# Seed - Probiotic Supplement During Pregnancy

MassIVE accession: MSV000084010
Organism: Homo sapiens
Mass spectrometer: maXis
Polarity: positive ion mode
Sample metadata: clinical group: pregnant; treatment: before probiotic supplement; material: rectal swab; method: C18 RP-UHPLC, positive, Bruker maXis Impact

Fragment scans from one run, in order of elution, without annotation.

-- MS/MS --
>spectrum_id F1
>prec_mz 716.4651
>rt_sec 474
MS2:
| 177.1124 | 2 |
| 283.2629 | 3 |
| 337.1041 | 3 |
| 393.2105 | 3 |
| 713.4575 | 6 |
| 713.5504 | 3 |
| 714.3936 | 8 |
| 714.4901 | 4 |
| 714.8900 | 3 |
| 716.4643 | 100 |

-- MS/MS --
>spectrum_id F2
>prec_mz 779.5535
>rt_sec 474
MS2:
| 337.1062 | 1 |
| 775.9660 | 3 |
| 776.4631 | 1 |
| 776.5289 | 5 |
| 777.5469 | 5 |
| 779.5548 | 100 |

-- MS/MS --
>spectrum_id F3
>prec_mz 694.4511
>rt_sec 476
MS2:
| 691.3630 | 1 |
| 691.5009 | 100 |
| 692.3741 | 1 |
| 692.5025 | 43 |
| 694.4515 | 16 |

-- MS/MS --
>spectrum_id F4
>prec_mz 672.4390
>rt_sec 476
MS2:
| 166.0880 | 1 |
| 283.2641 | 1 |
| 669.4111 | 1 |
| 669.4760 | 3 |
| 670.3552 | 2 |
| 670.4181 | 1 |
| 670.4869 | 1 |
| 670.8735 | 2 |
| 672.4385 | 100 |

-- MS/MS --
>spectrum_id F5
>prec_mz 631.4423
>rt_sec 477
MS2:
| 305.1569 | 1 |
| 319.2287 | 1 |
| 321.2426 | 1 |
| 628.4117 | 14 |
| 628.9130 | 9 |
| 629.4146 | 8 |
| 629.4531 | 6 |
| 629.9047 | 1 |
| 631.4435 | 100 |

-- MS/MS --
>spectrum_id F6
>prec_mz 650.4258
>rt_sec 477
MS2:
| 281.1409 | 1 |
| 337.1074 | 22 |
| 338.1095 | 5 |
| 508.4744 | 1 |
| 647.4741 | 95 |
| 648.3512 | 2 |
| 648.4760 | 43 |
| 650.4245 | 100 |

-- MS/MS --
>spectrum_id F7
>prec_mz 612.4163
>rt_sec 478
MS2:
| 209.0589 | 2 |
| 265.1199 | 2 |
| 269.1363 | 2 |
| 283.2617 | 2 |
| 343.1681 | 2 |
| 386.3813 | 2 |
| 609.3377 | 11 |
| 609.4181 | 3 |
| 610.3417 | 5 |
| 612.4167 | 100 |

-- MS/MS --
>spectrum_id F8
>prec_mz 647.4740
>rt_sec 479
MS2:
| 337.0686 | 1 |
| 337.1074 | 8 |
| 395.2912 | 1 |
| 505.2928 | 1 |
| 508.4749 | 1 |
| 644.4081 | 1 |
| 644.4529 | 1 |
| 645.4381 | 2 |
| 645.5258 | 1 |
| 647.4740 | 100 |

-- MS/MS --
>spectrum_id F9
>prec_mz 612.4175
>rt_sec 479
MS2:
| 179.0679 | 2 |
| 209.0593 | 2 |
| 269.1414 | 2 |
| 315.0978 | 2 |
| 317.1754 | 4 |
| 609.3444 | 15 |
| 609.4023 | 5 |
| 610.3459 | 9 |
| 610.4385 | 2 |
| 612.4166 | 100 |

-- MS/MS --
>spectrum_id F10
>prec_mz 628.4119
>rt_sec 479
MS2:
| 335.2223 | 3 |
| 505.2967 | 2 |
| 625.0324 | 2 |
| 625.3215 | 2 |
| 625.3938 | 3 |
| 625.4297 | 3 |
| 625.4728 | 3 |
| 626.3350 | 2 |
| 626.4213 | 3 |
| 628.4116 | 100 |

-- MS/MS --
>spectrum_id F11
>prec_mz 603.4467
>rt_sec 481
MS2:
| 309.2795 | 3 |
| 313.2034 | 3 |
| 389.2561 | 3 |
| 447.2945 | 4 |
| 505.3369 | 3 |
| 563.3817 | 3 |
| 600.4272 | 2 |
| 601.3146 | 6 |
| 601.4286 | 3 |
| 603.4474 | 100 |

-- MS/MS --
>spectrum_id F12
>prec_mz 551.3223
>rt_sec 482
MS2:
| 421.1870 | 3 |
| 449.2534 | 11 |
| 450.2583 | 4 |
| 451.2698 | 7 |
| 477.2498 | 14 |
| 478.2536 | 4 |
| 495.2582 | 5 |
| 519.3121 | 2 |
| 549.3069 | 4 |
| 551.3220 | 100 |

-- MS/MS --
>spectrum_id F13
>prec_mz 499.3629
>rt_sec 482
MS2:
| 133.1010 | 2 |
| 341.2681 | 2 |
| 455.3521 | 2 |
| 496.3333 | 4 |
| 497.3713 | 14 |
| 499.3637 | 100 |

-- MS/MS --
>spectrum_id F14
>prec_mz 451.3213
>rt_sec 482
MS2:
| 95.0864 | 8 |
| 145.1048 | 10 |
| 149.1329 | 9 |
| 283.2657 | 15 |
| 449.3018 | 14 |
| 451.3193 | 100 |

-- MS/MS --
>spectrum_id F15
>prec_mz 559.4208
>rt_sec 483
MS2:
| 172.1326 | 2 |
| 207.1353 | 4 |
| 519.3098 | 6 |
| 520.3170 | 4 |
| 521.3182 | 2 |
| 557.4011 | 3 |
| 559.4208 | 100 |

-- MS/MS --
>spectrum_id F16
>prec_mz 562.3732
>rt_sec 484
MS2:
| 165.0903 | 4 |
| 207.1346 | 13 |
| 251.1267 | 5 |
| 267.1560 | 3 |
| 544.4659 | 2 |
| 559.1336 | 21 |
| 559.4196 | 45 |
| 560.1296 | 14 |
| 560.4249 | 14 |
| 562.3735 | 100 |

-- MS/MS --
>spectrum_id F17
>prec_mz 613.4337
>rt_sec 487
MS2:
| 317.1761 | 1 |
| 610.3521 | 1 |
| 610.4619 | 1 |
| 611.4086 | 5 |
| 611.9136 | 3 |
| 613.4333 | 100 |

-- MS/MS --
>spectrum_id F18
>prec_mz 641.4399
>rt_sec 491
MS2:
| 305.1620 | 2 |
| 325.2033 | 2 |
| 337.1077 | 1 |
| 449.2533 | 1 |
| 545.3542 | 1 |
| 638.4557 | 2 |
| 639.3867 | 1 |
| 639.4422 | 2 |
| 641.4398 | 100 |

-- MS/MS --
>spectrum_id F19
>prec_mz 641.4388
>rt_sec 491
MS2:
| 305.1608 | 2 |
| 325.2023 | 1 |
| 545.3458 | 1 |
| 638.3665 | 1 |
| 638.4317 | 1 |
| 638.5099 | 1 |
| 638.8802 | 1 |
| 639.3194 | 1 |
| 639.4487 | 2 |
| 641.4407 | 100 |

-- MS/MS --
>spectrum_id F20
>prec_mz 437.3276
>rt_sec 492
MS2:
| 149.1314 | 4 |
| 245.0506 | 4 |
| 437.3270 | 100 |

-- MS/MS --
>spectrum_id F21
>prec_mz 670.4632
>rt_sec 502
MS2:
| 365.1417 | 4 |
| 667.4343 | 6 |
| 668.4777 | 4 |
| 668.5277 | 4 |
| 670.4611 | 100 |

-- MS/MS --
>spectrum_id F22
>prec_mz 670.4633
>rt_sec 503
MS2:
| 337.1111 | 1 |
| 366.1422 | 1 |
| 667.0861 | 1 |
| 667.4174 | 3 |
| 667.5159 | 3 |
| 668.4041 | 1 |
| 668.4774 | 2 |
| 670.4625 | 100 |

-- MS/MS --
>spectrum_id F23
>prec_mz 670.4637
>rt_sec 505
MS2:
| 666.7631 | 1 |
| 667.0939 | 2 |
| 667.3870 | 1 |
| 667.4237 | 2 |
| 667.4655 | 2 |
| 667.5073 | 1 |
| 667.9412 | 1 |
| 668.4589 | 1 |
| 668.5130 | 1 |
| 670.4628 | 100 |

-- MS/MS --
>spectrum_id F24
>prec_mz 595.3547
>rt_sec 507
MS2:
| 123.1210 | 1 |
| 337.1107 | 1 |
| 437.2187 | 1 |
| 465.2119 | 4 |
| 539.2902 | 12 |
| 540.2913 | 5 |
| 592.3961 | 1 |
| 592.4419 | 1 |
| 593.4127 | 2 |
| 595.3521 | 100 |

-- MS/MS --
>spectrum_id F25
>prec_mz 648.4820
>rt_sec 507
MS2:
| 87.0451 | 8 |
| 108.0868 | 11 |
| 117.0917 | 20 |
| 137.1069 | 7 |
| 175.1351 | 8 |
| 278.9930 | 17 |
| 337.1077 | 100 |
| 338.1128 | 14 |
| 645.4459 | 9 |
| 645.4949 | 18 |

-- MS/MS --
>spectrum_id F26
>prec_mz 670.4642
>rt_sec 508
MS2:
| 407.2108 | 5 |
| 408.2105 | 1 |
| 543.2396 | 1 |
| 667.0850 | 1 |
| 667.4255 | 2 |
| 667.4702 | 1 |
| 667.5175 | 1 |
| 667.7604 | 1 |
| 668.5249 | 1 |
| 670.4639 | 100 |

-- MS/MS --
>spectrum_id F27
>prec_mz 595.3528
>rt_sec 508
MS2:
| 443.3325 | 10 |
| 463.2054 | 5 |
| 519.2710 | 9 |
| 537.2765 | 23 |
| 538.2764 | 10 |
| 539.2872 | 6 |
| 576.4803 | 6 |
| 593.3401 | 100 |
| 593.7098 | 9 |
| 595.3529 | 51 |

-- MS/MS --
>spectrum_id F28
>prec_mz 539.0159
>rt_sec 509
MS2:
| 159.1180 | 11 |
| 536.4404 | 27 |
| 537.3804 | 44 |
| 537.4531 | 14 |
| 539.0129 | 100 |

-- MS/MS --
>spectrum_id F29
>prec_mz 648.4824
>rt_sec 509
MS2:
| 108.0869 | 12 |
| 115.0751 | 6 |
| 157.1250 | 6 |
| 207.0095 | 10 |
| 278.9908 | 17 |
| 335.0587 | 6 |
| 337.1088 | 100 |
| 338.1119 | 20 |
| 585.4255 | 9 |
| 645.4849 | 17 |

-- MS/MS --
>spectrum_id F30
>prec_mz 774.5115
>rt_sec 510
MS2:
| 337.1098 | 1 |
| 699.3081 | 1 |
| 717.3200 | 1 |
| 771.4973 | 2 |
| 771.5669 | 1 |
| 771.9911 | 1 |
| 772.4913 | 1 |
| 772.5469 | 2 |
| 774.5127 | 100 |

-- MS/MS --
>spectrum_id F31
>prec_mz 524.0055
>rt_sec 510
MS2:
| 504.4377 | 22 |
| 505.4331 | 20 |
| 506.4312 | 12 |
| 507.4300 | 15 |
| 508.4447 | 15 |
| 521.3695 | 11 |
| 522.3827 | 14 |
| 522.4441 | 21 |
| 524.0042 | 100 |

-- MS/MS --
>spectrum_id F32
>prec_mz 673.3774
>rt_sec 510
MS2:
| 365.1400 | 1 |
| 407.2093 | 11 |
| 408.2141 | 2 |
| 487.1756 | 1 |
| 617.3156 | 2 |
| 669.9585 | 3 |
| 670.4636 | 100 |
| 670.9652 | 87 |
| 671.4677 | 38 |
| 673.3757 | 22 |

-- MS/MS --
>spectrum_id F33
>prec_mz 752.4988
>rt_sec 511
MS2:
| 89.0616 | 1 |
| 133.0878 | 1 |
| 210.1225 | 1 |
| 260.2408 | 1 |
| 313.3007 | 1 |
| 749.5180 | 1 |
| 750.4617 | 1 |
| 750.5248 | 1 |
| 752.4983 | 100 |

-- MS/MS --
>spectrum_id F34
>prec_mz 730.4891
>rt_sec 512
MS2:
| 133.0871 | 1 |
| 177.1147 | 1 |
| 337.1133 | 1 |
| 365.1471 | 1 |
| 459.3259 | 1 |
| 727.1934 | 1 |
| 727.4416 | 1 |
| 727.9481 | 1 |
| 728.4981 | 1 |
| 730.4855 | 100 |

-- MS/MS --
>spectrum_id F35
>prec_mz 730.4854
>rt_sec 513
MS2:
| 95.0888 | 1 |
| 177.1124 | 1 |
| 262.2558 | 1 |
| 727.1722 | 1 |
| 727.4993 | 1 |
| 727.9412 | 1 |
| 728.4895 | 2 |
| 728.5550 | 1 |
| 730.4860 | 100 |

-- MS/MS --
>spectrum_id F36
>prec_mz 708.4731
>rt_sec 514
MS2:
| 227.1318 | 1 |
| 365.1405 | 2 |
| 366.1410 | 1 |
| 705.3772 | 1 |
| 705.4622 | 3 |
| 705.5110 | 2 |
| 706.1511 | 1 |
| 706.4792 | 5 |
| 706.8280 | 1 |
| 708.4720 | 100 |

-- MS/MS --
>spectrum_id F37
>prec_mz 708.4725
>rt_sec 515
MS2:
| 115.0760 | 2 |
| 117.0929 | 1 |
| 365.1391 | 8 |
| 366.1433 | 1 |
| 387.2542 | 1 |
| 705.4680 | 9 |
| 705.9355 | 1 |
| 706.1579 | 3 |
| 706.4805 | 13 |
| 708.4720 | 100 |

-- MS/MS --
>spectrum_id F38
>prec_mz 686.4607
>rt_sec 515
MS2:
| 117.0912 | 1 |
| 177.1109 | 1 |
| 227.1282 | 1 |
| 479.2687 | 1 |
| 497.2795 | 1 |
| 683.4911 | 1 |
| 683.9095 | 1 |
| 686.4590 | 100 |

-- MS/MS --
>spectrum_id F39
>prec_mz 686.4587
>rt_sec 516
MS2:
| 133.0874 | 1 |
| 389.2580 | 2 |
| 497.2834 | 1 |
| 505.3461 | 1 |
| 679.4675 | 1 |
| 683.4285 | 1 |
| 683.5065 | 1 |
| 684.4957 | 1 |
| 684.9341 | 1 |
| 686.4584 | 100 |

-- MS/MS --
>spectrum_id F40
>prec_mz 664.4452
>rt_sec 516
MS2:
| 133.0871 | 1 |
| 661.4773 | 1 |
| 662.4809 | 1 |
| 664.4449 | 100 |

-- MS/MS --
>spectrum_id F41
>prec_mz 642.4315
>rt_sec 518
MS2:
| 325.2088 | 1 |
| 337.1064 | 1 |
| 639.4078 | 1 |
| 639.4592 | 1 |
| 642.4311 | 100 |

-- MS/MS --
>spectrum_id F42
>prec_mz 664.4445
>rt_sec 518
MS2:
| 184.8925 | 2 |
| 311.2924 | 2 |
| 337.1089 | 5 |
| 661.4515 | 4 |
| 661.5246 | 2 |
| 661.9655 | 2 |
| 662.4079 | 2 |
| 662.4629 | 4 |
| 662.5135 | 3 |
| 664.4450 | 100 |

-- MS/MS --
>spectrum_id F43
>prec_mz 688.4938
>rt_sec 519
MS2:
| 117.0922 | 100 |
| 175.1347 | 43 |
| 389.2570 | 59 |
| 447.2955 | 63 |
| 505.3480 | 86 |
| 563.3848 | 35 |
| 621.4222 | 55 |
| 679.4735 | 41 |
| 685.4832 | 36 |
| 686.4554 | 37 |

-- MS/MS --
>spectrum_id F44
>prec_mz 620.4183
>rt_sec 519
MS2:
| 393.9751 | 17 |
| 413.9814 | 14 |
| 415.9758 | 12 |
| 455.9921 | 17 |
| 475.9994 | 21 |
| 477.9950 | 31 |
| 540.0123 | 82 |
| 541.0148 | 13 |
| 558.0233 | 28 |
| 620.4177 | 100 |

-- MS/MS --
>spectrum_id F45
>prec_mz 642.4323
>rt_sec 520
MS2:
| 87.0428 | 5 |
| 317.1736 | 3 |
| 325.2062 | 3 |
| 337.1101 | 6 |
| 622.7220 | 3 |
| 639.4070 | 4 |
| 639.4438 | 4 |
| 639.9382 | 4 |
| 640.4575 | 6 |
| 642.4319 | 100 |

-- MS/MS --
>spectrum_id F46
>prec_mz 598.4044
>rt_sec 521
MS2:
| 595.3713 | 1 |
| 595.4168 | 1 |
| 595.4647 | 1 |
| 595.9135 | 1 |
| 598.4044 | 100 |

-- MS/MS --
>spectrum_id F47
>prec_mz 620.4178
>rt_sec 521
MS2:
| 331.9576 | 12 |
| 393.9731 | 17 |
| 413.9796 | 14 |
| 455.9929 | 17 |
| 475.9987 | 22 |
| 477.9944 | 38 |
| 540.0111 | 100 |
| 541.0160 | 14 |
| 558.0233 | 30 |
| 620.4183 | 16 |

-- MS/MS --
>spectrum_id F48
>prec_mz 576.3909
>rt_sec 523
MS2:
| 89.0591 | 1 |
| 133.0860 | 1 |
| 261.1104 | 1 |
| 337.1059 | 1 |
| 573.3759 | 1 |
| 574.3928 | 1 |
| 576.3897 | 100 |

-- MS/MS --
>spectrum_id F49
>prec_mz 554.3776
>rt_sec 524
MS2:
| 89.0617 | 1 |
| 550.6271 | 1 |
| 551.3381 | 3 |
| 551.3958 | 8 |
| 551.6373 | 3 |
| 552.3292 | 2 |
| 552.3936 | 3 |
| 552.6302 | 1 |
| 554.3771 | 100 |

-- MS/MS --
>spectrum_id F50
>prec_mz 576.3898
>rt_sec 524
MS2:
| 261.1082 | 4 |
| 337.1089 | 11 |
| 439.3596 | 5 |
| 573.3864 | 5 |
| 573.4239 | 5 |
| 573.8872 | 4 |
| 574.3956 | 11 |
| 574.4523 | 5 |
| 576.3912 | 100 |

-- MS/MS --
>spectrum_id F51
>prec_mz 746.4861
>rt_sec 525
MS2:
| 133.0849 | 1 |
| 725.5031 | 1 |
| 725.8417 | 1 |
| 743.4768 | 1 |
| 743.5502 | 1 |
| 744.5095 | 2 |
| 746.4867 | 100 |

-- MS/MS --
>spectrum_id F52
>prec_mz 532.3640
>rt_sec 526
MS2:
| 363.7950 | 1 |
| 529.3973 | 1 |
| 530.4046 | 1 |
| 532.3632 | 100 |

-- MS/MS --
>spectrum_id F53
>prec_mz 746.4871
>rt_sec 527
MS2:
| 297.1655 | 1 |
| 337.1065 | 1 |
| 405.2282 | 1 |
| 463.2556 | 1 |
| 725.4977 | 1 |
| 743.5408 | 2 |
| 744.4471 | 1 |
| 744.5113 | 2 |
| 746.4861 | 100 |

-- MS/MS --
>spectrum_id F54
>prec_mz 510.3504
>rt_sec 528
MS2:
| 467.3568 | 3 |
| 510.3502 | 100 |

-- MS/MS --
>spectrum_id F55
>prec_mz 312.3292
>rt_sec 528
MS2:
| 88.0771 | 4 |
| 102.0911 | 11 |
| 105.0335 | 9 |
| 149.0605 | 11 |
| 312.3297 | 100 |

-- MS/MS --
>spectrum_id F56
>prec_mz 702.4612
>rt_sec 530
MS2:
| 108.0867 | 2 |
| 115.0776 | 2 |
| 117.0914 | 4 |
| 175.1324 | 2 |
| 365.1439 | 3 |
| 658.4913 | 3 |
| 699.4848 | 15 |
| 699.9903 | 11 |
| 700.4819 | 7 |
| 702.4598 | 100 |

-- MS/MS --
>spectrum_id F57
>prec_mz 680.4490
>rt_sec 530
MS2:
| 337.1068 | 16 |
| 365.1400 | 38 |
| 366.1430 | 7 |
| 538.5252 | 29 |
| 539.5289 | 11 |
| 540.5273 | 3 |
| 623.3386 | 3 |
| 677.4697 | 4 |
| 677.4959 | 4 |
| 680.4473 | 100 |

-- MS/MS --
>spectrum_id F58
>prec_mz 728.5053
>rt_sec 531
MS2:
| 337.1070 | 1 |
| 389.2537 | 1 |
| 724.9734 | 6 |
| 725.5010 | 21 |
| 725.8389 | 21 |
| 725.9754 | 2 |
| 726.1743 | 14 |
| 726.5060 | 8 |
| 726.8430 | 2 |
| 728.5053 | 100 |

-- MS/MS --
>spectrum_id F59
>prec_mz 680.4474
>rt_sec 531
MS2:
| 326.3036 | 3 |
| 337.1094 | 19 |
| 338.1120 | 3 |
| 365.1414 | 35 |
| 366.1431 | 6 |
| 538.5237 | 27 |
| 539.5265 | 6 |
| 677.4688 | 5 |
| 678.4352 | 4 |
| 680.4457 | 100 |

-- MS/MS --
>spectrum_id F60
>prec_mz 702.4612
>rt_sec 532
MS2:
| 87.0463 | 5 |
| 108.0872 | 4 |
| 115.0755 | 3 |
| 117.0922 | 15 |
| 175.1349 | 5 |
| 365.1371 | 10 |
| 699.4836 | 24 |
| 699.9821 | 10 |
| 700.4800 | 5 |
| 702.4610 | 100 |

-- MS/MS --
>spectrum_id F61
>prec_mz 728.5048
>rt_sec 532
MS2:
| 724.9751 | 1 |
| 725.5026 | 12 |
| 725.8370 | 13 |
| 726.1718 | 9 |
| 726.5051 | 4 |
| 726.8384 | 2 |
| 728.5045 | 100 |

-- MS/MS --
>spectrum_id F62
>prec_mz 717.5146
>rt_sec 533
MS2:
| 117.0912 | 85 |
| 175.1351 | 67 |
| 313.2033 | 33 |
| 331.2128 | 37 |
| 389.2529 | 87 |
| 447.2979 | 100 |
| 505.3416 | 76 |
| 563.3825 | 50 |
| 621.4261 | 46 |
| 679.4673 | 39 |

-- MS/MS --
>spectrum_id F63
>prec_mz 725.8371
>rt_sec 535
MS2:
| 117.0914 | 4 |
| 313.2790 | 2 |
| 337.1083 | 47 |
| 338.1124 | 7 |
| 438.2910 | 2 |
| 679.4608 | 2 |
| 723.3962 | 4 |
| 723.4555 | 2 |
| 723.5483 | 4 |
| 725.8388 | 100 |

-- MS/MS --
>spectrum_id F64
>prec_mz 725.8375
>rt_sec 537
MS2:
| 115.0756 | 1 |
| 337.1069 | 6 |
| 389.2565 | 2 |
| 447.3022 | 2 |
| 677.4677 | 1 |
| 722.5688 | 1 |
| 722.9761 | 2 |
| 723.4042 | 6 |
| 723.5049 | 3 |
| 725.8367 | 100 |

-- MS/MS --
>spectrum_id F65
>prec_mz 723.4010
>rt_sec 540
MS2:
| 149.1358 | 7 |
| 337.1078 | 15 |
| 389.2507 | 8 |
| 583.9070 | 8 |
| 593.3294 | 8 |
| 621.3237 | 16 |
| 667.3401 | 24 |
| 721.4296 | 10 |
| 721.5186 | 22 |
| 723.3975 | 100 |

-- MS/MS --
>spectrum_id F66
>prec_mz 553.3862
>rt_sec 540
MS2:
| 298.3483 | 2 |
| 299.3528 | 2 |
| 550.6324 | 41 |
| 551.4355 | 2 |
| 551.6379 | 15 |
| 553.3869 | 100 |

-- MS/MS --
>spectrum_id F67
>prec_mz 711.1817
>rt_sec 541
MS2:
| 108.0866 | 76 |
| 115.0773 | 63 |
| 117.0926 | 100 |
| 166.1300 | 44 |
| 195.1482 | 55 |
| 365.1352 | 49 |
| 505.3381 | 47 |
| 707.4941 | 50 |
| 709.4668 | 100 |
| 709.5245 | 50 |

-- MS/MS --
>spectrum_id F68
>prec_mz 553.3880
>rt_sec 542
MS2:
| 550.4498 | 5 |
| 550.6328 | 88 |
| 551.3295 | 5 |
| 551.3614 | 7 |
| 551.4247 | 5 |
| 551.6367 | 42 |
| 553.3862 | 100 |

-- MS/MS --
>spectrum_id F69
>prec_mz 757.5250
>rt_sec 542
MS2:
| 186.1259 | 1 |
| 233.1815 | 1 |
| 337.1082 | 1 |
| 365.1437 | 1 |
| 447.3058 | 1 |
| 457.3121 | 1 |
| 753.9652 | 1 |
| 754.5556 | 1 |
| 755.5698 | 2 |
| 757.5248 | 100 |

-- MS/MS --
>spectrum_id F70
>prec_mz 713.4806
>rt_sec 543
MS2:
| 117.0919 | 9 |
| 175.1334 | 8 |
| 186.1251 | 6 |
| 262.2558 | 55 |
| 263.2571 | 14 |
| 409.2698 | 9 |
| 447.2994 | 8 |
| 516.4816 | 13 |
| 572.5076 | 6 |
| 713.4797 | 100 |

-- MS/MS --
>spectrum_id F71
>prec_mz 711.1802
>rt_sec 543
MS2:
| 108.0866 | 16 |
| 117.0924 | 11 |
| 175.1341 | 14 |
| 262.2552 | 100 |
| 263.2602 | 15 |
| 516.4822 | 13 |
| 534.4907 | 13 |
| 690.4803 | 12 |
| 709.4146 | 24 |
| 709.4594 | 16 |

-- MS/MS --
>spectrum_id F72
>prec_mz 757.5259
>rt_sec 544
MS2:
| 755.5619 | 1 |
| 757.5246 | 100 |

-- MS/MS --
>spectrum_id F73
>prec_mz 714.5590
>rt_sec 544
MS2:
| 262.2549 | 100 |
| 263.2578 | 22 |
| 389.2522 | 13 |
| 438.2879 | 13 |
| 438.7902 | 12 |
| 467.3117 | 13 |
| 516.4819 | 20 |
| 671.5244 | 26 |
| 672.0230 | 23 |
| 672.5181 | 18 |

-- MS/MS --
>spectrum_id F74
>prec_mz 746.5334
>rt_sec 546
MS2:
| 117.0921 | 93 |
| 175.1335 | 53 |
| 186.1252 | 43 |
| 389.2538 | 93 |
| 447.2981 | 100 |
| 505.3398 | 80 |
| 563.3798 | 51 |
| 621.4241 | 45 |
| 679.4693 | 39 |
| 737.5089 | 39 |

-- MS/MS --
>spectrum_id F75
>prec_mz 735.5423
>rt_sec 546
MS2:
| 87.0436 | 39 |
| 99.0816 | 30 |
| 108.0860 | 77 |
| 115.0776 | 32 |
| 117.0911 | 88 |
| 137.1068 | 40 |
| 157.1248 | 40 |
| 175.1338 | 100 |
| 176.1398 | 17 |
| 233.1764 | 42 |

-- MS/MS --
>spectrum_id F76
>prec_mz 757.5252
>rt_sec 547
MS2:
| 756.5182 | 3 |
| 757.0188 | 2 |
| 757.5250 | 100 |

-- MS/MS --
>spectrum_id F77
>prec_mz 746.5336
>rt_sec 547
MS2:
| 117.0917 | 80 |
| 175.1343 | 70 |
| 233.1763 | 35 |
| 389.2545 | 89 |
| 447.2963 | 100 |
| 505.3401 | 88 |
| 563.3804 | 80 |
| 621.4244 | 65 |
| 679.4673 | 55 |
| 737.5101 | 51 |

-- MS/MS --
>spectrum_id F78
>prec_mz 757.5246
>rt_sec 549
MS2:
| 592.4991 | 1 |
| 757.5245 | 100 |

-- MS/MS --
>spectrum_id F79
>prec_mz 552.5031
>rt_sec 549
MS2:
| 109.1022 | 4 |
| 252.2698 | 4 |
| 262.2546 | 26 |
| 263.2407 | 24 |
| 280.2656 | 100 |
| 281.2696 | 22 |
| 298.2764 | 25 |
| 299.2826 | 7 |
| 534.4953 | 6 |
| 550.6336 | 34 |

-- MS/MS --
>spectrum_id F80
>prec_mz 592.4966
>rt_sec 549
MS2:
| 80.9498 | 1 |
| 195.0990 | 6 |
| 335.2237 | 10 |
| 336.2256 | 2 |
| 576.4836 | 1 |
| 589.4500 | 6 |
| 589.9161 | 2 |
| 590.4395 | 1 |
| 590.4949 | 2 |
| 592.4949 | 100 |

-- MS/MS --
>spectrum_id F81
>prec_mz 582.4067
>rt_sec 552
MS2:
| 337.1093 | 1 |
| 558.0229 | 2 |
| 579.4182 | 2 |
| 580.4033 | 2 |
| 582.4079 | 100 |

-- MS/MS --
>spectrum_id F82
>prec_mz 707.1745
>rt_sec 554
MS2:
| 115.0760 | 1 |
| 117.0915 | 2 |
| 223.0645 | 2 |
| 225.0601 | 1 |
| 355.0729 | 3 |
| 356.0714 | 2 |
| 357.0703 | 3 |
| 365.1382 | 4 |
| 366.1411 | 2 |
| 707.1744 | 100 |

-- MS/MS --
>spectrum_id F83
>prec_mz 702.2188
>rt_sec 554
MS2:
| 223.0658 | 52 |
| 262.2543 | 50 |
| 281.0536 | 33 |
| 299.0690 | 32 |
| 341.0205 | 40 |
| 355.0720 | 100 |
| 356.0725 | 52 |
| 359.0301 | 29 |
| 371.1037 | 28 |
| 429.0926 | 30 |

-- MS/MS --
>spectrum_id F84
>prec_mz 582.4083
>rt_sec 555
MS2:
| 443.3467 | 2 |
| 558.0225 | 4 |
| 579.4277 | 12 |
| 580.4282 | 4 |
| 580.5140 | 2 |
| 582.4081 | 100 |

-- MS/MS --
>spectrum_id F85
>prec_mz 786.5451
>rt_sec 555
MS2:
| 260.2401 | 2 |
| 261.2226 | 1 |
| 337.1068 | 1 |
| 570.5246 | 1 |
| 571.5304 | 1 |
| 588.5463 | 1 |
| 604.5372 | 1 |
| 783.5961 | 1 |
| 784.6141 | 1 |
| 786.5455 | 100 |

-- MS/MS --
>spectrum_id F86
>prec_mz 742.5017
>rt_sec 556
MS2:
| 337.1065 | 4 |
| 719.4946 | 5 |
| 725.8381 | 5 |
| 726.5140 | 4 |
| 739.5791 | 7 |
| 740.5513 | 4 |
| 742.4999 | 100 |

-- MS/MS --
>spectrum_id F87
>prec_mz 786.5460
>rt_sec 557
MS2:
| 621.4206 | 1 |
| 783.5969 | 1 |
| 786.5454 | 100 |

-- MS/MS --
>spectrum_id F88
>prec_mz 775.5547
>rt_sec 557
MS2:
| 117.0915 | 74 |
| 175.1347 | 57 |
| 233.1772 | 46 |
| 389.2526 | 100 |
| 447.2968 | 100 |
| 505.3383 | 86 |
| 563.3823 | 64 |
| 621.4238 | 76 |
| 679.4644 | 61 |
| 737.5084 | 56 |

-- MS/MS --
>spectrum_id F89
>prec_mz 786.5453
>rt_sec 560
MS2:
| 785.5385 | 3 |
| 785.6207 | 1 |
| 786.0405 | 2 |
| 786.4141 | 1 |
| 786.5453 | 100 |

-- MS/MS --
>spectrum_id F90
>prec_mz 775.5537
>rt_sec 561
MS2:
| 117.0916 | 70 |
| 157.1034 | 38 |
| 175.1338 | 63 |
| 389.2545 | 93 |
| 447.2961 | 100 |
| 505.3374 | 80 |
| 563.3808 | 81 |
| 621.4219 | 64 |
| 679.4693 | 53 |
| 737.5070 | 44 |

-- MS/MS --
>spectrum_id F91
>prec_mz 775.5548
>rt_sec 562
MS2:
| 117.0918 | 79 |
| 175.1341 | 63 |
| 313.2028 | 36 |
| 389.2537 | 84 |
| 447.2963 | 100 |
| 505.3394 | 76 |
| 563.3812 | 74 |
| 621.4236 | 79 |
| 679.4642 | 48 |
| 737.5068 | 42 |

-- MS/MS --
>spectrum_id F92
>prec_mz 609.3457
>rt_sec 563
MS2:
| 355.0745 | 3 |
| 423.3727 | 2 |
| 607.3293 | 42 |
| 607.4506 | 4 |
| 607.4951 | 4 |
| 609.3463 | 100 |

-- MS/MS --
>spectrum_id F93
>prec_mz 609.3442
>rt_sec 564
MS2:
| 123.1178 | 2 |
| 606.4582 | 5 |
| 606.5215 | 3 |
| 606.7213 | 2 |
| 607.3290 | 32 |
| 607.4610 | 8 |
| 609.3425 | 100 |

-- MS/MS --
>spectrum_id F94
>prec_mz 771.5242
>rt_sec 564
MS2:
| 117.0921 | 17 |
| 389.2535 | 15 |
| 447.2942 | 18 |
| 448.3004 | 6 |
| 505.3382 | 10 |
| 563.3787 | 11 |
| 621.4247 | 11 |
| 679.4613 | 11 |
| 737.5050 | 10 |
| 771.5231 | 100 |

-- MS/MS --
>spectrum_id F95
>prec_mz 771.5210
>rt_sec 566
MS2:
| 117.0919 | 5 |
| 175.1341 | 4 |
| 389.2567 | 3 |
| 447.2954 | 6 |
| 505.3449 | 5 |
| 563.3779 | 4 |
| 606.5157 | 3 |
| 749.0153 | 3 |
| 769.5690 | 3 |
| 771.5222 | 100 |

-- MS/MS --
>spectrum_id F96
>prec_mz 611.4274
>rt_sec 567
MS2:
| 73.0488 | 1 |
| 207.0309 | 1 |
| 228.1253 | 2 |
| 355.0703 | 1 |
| 371.1082 | 1 |
| 608.3323 | 2 |
| 608.5187 | 1 |
| 609.3417 | 14 |
| 609.4589 | 1 |
| 611.4275 | 100 |

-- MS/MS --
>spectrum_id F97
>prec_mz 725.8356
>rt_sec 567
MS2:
| 99.0797 | 2 |
| 108.0857 | 1 |
| 115.0756 | 1 |
| 117.0901 | 1 |
| 149.1336 | 1 |
| 175.1335 | 1 |
| 227.1359 | 1 |
| 233.1791 | 2 |
| 724.2438 | 2 |
| 725.8342 | 100 |

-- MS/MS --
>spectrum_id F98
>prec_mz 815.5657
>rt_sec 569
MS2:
| 260.2382 | 1 |
| 261.2209 | 1 |
| 278.2513 | 1 |
| 356.3549 | 1 |
| 634.5801 | 6 |
| 635.5847 | 2 |
| 652.5930 | 4 |
| 653.5951 | 1 |
| 812.5631 | 1 |
| 815.5657 | 100 |

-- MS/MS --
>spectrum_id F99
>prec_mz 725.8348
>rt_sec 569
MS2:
| 115.0764 | 2 |
| 117.0941 | 2 |
| 175.1343 | 2 |
| 337.1074 | 2 |
| 621.4182 | 3 |
| 685.4503 | 2 |
| 722.4767 | 2 |
| 722.5657 | 2 |
| 723.5515 | 1 |
| 725.8370 | 100 |

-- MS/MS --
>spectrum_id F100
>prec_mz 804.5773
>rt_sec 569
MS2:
| 117.0915 | 57 |
| 175.1338 | 54 |
| 389.2547 | 68 |
| 447.2957 | 100 |
| 505.3412 | 71 |
| 563.3813 | 62 |
| 621.4234 | 67 |
| 679.4644 | 60 |
| 737.5104 | 52 |
| 802.8898 | 66 |

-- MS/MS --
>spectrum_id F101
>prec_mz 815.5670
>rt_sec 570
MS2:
| 261.2212 | 1 |
| 278.2490 | 1 |
| 616.5668 | 1 |
| 634.5815 | 4 |
| 635.5864 | 2 |
| 652.5942 | 2 |
| 653.5947 | 1 |
| 815.5656 | 100 |

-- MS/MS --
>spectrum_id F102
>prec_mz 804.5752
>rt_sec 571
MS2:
| 117.0912 | 64 |
| 157.1042 | 43 |
| 175.1339 | 51 |
| 389.2534 | 83 |
| 447.2952 | 100 |
| 505.3370 | 75 |
| 563.3810 | 69 |
| 621.4242 | 62 |
| 679.4654 | 65 |
| 737.5094 | 53 |

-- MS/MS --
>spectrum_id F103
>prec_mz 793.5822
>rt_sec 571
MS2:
| 87.0451 | 26 |
| 108.0864 | 65 |
| 115.0754 | 29 |
| 117.0916 | 100 |
| 137.1074 | 35 |
| 157.1231 | 37 |
| 175.1345 | 79 |
| 176.1381 | 16 |
| 233.1771 | 46 |
| 367.2683 | 19 |

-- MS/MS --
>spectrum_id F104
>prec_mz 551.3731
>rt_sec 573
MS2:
| 252.2684 | 15 |
| 264.2700 | 100 |
| 265.2722 | 10 |
| 282.2800 | 25 |
| 283.2822 | 4 |
| 365.1432 | 4 |
| 536.5033 | 5 |
| 549.3895 | 3 |
| 549.4421 | 4 |
| 551.3722 | 72 |

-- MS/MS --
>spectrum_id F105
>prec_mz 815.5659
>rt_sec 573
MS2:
| 814.5554 | 3 |
| 815.0598 | 2 |
| 815.5658 | 100 |

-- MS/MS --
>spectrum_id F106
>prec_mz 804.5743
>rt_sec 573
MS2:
| 117.0915 | 79 |
| 157.1031 | 38 |
| 175.1334 | 56 |
| 389.2542 | 87 |
| 447.2952 | 100 |
| 505.3389 | 76 |
| 563.3806 | 71 |
| 621.4232 | 61 |
| 679.4639 | 52 |
| 737.5076 | 43 |

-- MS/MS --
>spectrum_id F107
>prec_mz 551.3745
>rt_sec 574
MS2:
| 204.0907 | 4 |
| 249.0597 | 3 |
| 252.2701 | 4 |
| 264.2740 | 9 |
| 265.2738 | 4 |
| 282.2776 | 5 |
| 481.2375 | 4 |
| 548.4594 | 6 |
| 549.4451 | 5 |
| 551.3734 | 100 |

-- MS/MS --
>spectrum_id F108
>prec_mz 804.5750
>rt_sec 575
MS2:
| 117.0914 | 93 |
| 175.1340 | 73 |
| 186.1243 | 43 |
| 389.2529 | 98 |
| 447.2963 | 100 |
| 505.3387 | 92 |
| 563.3801 | 100 |
| 621.4227 | 74 |
| 679.4664 | 67 |
| 737.5059 | 62 |

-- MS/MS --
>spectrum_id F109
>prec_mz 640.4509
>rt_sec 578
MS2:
| 233.0848 | 1 |
| 325.2021 | 2 |
| 337.1057 | 2 |
| 637.4724 | 1 |
| 638.4729 | 1 |
| 640.4481 | 100 |

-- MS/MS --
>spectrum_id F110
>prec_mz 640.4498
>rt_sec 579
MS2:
| 325.1956 | 2 |
| 337.1050 | 2 |
| 338.1067 | 1 |
| 365.1372 | 1 |
| 637.4460 | 1 |
| 638.5036 | 1 |
| 640.4481 | 100 |

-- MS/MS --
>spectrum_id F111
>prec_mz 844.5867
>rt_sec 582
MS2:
| 338.1075 | 1 |
| 447.2941 | 1 |
| 842.5803 | 1 |
| 844.5869 | 100 |

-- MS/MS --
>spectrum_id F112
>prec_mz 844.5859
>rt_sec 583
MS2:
| 117.0936 | 1 |
| 337.1030 | 1 |
| 841.5845 | 1 |
| 844.5858 | 100 |

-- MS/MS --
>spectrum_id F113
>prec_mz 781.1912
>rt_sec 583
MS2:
| 223.0633 | 4 |
| 281.0526 | 3 |
| 299.0641 | 3 |
| 341.0256 | 3 |
| 355.0721 | 6 |
| 356.0736 | 7 |
| 357.0699 | 8 |
| 371.1048 | 3 |
| 373.1022 | 3 |
| 781.1924 | 100 |

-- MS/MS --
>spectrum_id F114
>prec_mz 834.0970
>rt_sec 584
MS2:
| 117.0915 | 71 |
| 175.1333 | 65 |
| 389.2511 | 68 |
| 447.2958 | 100 |
| 505.3387 | 80 |
| 563.3786 | 67 |
| 621.4226 | 64 |
| 679.4644 | 59 |
| 737.5100 | 57 |
| 795.5506 | 43 |

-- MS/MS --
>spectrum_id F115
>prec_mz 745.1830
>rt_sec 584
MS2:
| 147.0664 | 7 |
| 149.0449 | 5 |
| 262.2542 | 6 |
| 281.0566 | 14 |
| 282.0525 | 8 |
| 299.0607 | 8 |
| 300.0659 | 5 |
| 341.0178 | 7 |
| 360.0317 | 5 |
| 745.1812 | 100 |

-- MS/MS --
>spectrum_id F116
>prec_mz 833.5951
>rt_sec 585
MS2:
| 117.0913 | 79 |
| 175.1340 | 63 |
| 186.1244 | 51 |
| 389.2531 | 86 |
| 447.2970 | 100 |
| 505.3378 | 94 |
| 563.3793 | 81 |
| 621.4216 | 81 |
| 679.4625 | 68 |
| 737.5088 | 71 |

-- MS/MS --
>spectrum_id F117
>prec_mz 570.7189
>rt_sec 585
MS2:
| 174.0734 | 4 |
| 191.0233 | 3 |
| 266.2872 | 3 |
| 282.2868 | 3 |
| 284.2972 | 4 |
| 291.1984 | 3 |
| 536.5042 | 8 |
| 537.5165 | 4 |
| 554.5184 | 5 |
| 570.7201 | 100 |

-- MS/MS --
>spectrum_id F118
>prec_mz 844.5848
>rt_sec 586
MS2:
| 843.5784 | 3 |
| 844.0787 | 3 |
| 844.5856 | 100 |
| 844.9202 | 1 |
